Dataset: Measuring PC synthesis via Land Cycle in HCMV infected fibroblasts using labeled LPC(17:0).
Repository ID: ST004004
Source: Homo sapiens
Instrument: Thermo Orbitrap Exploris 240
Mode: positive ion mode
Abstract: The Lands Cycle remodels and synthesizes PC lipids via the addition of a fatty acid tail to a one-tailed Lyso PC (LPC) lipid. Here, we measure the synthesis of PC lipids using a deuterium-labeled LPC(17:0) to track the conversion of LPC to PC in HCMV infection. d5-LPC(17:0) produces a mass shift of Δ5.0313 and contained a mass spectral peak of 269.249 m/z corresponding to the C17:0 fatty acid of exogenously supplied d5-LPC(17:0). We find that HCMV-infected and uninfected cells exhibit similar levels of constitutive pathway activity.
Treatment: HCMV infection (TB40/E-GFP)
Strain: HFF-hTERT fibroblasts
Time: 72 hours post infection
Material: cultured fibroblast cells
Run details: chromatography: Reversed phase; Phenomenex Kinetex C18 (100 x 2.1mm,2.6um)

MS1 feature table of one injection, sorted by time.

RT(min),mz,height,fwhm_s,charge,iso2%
1.95,221.1173,3.9e5,10,1,-
1.95,339.1543,1.2e5,9,-,-
1.95,230.2478,1.1e5,4,-,-
1.96,317.1723,1.2e6,6,1,-
1.96,369.1520,7.6e5,10,1,-
1.96,277.1798,6.3e5,8,1,-
1.96,269.1747,1.1e5,24,-,-
1.97,361.0802,2.0e5,22,-,-
1.97,238.1439,1.2e5,7,-,-
1.97,329.0053,1.2e5,21,-,-
1.97,327.0082,1.1e5,21,-,-
2.01,347.0645,4.9e5,31,-,-
2.01,419.2405,2.9e5,16,1,-
2.01,267.1227,1.0e5,14,-,-
2.02,341.1956,1.3e5,17,-,-
2.05,559.4247,1.5e5,28,-,-
2.06,413.2171,9.7e4,26,-,-
2.11,415.2117,9.1e4,21,-,-
2.13,304.2999,2.6e5,29,-,-
2.18,616.4631,7.0e5,23,1,-
2.18,558.4212,5.3e5,28,-,-
2.19,295.1903,9.5e4,21,-,-
2.20,591.3206,1.3e5,40,-,-
2.21,265.1564,2.0e5,31,-,-
2.23,208.2060,6.5e5,33,1,-
2.23,291.2723,1.8e5,27,-,-
2.23,293.1895,1.0e5,20,-,-
2.23,441.0133,9.7e4,12,-,-
2.24,223.2056,1.2e5,36,-,-
2.24,311.1531,1.0e5,38,-,-
2.31,302.3054,3.5e5,40,-,-
2.31,223.0636,1.2e5,45,-,-
2.31,221.1900,9.4e4,19,-,-
2.33,675.5086,1.7e5,28,-,-
2.34,574.2942,1.6e5,31,1,-
2.37,368.2415,1.3e5,18,-,-
2.37,594.1607,1.2e5,25,-,-
2.41,272.1070,9.3e4,25,-,-
2.43,290.2689,6.6e5,37,-,-
2.43,367.2380,4.5e5,20,-,-
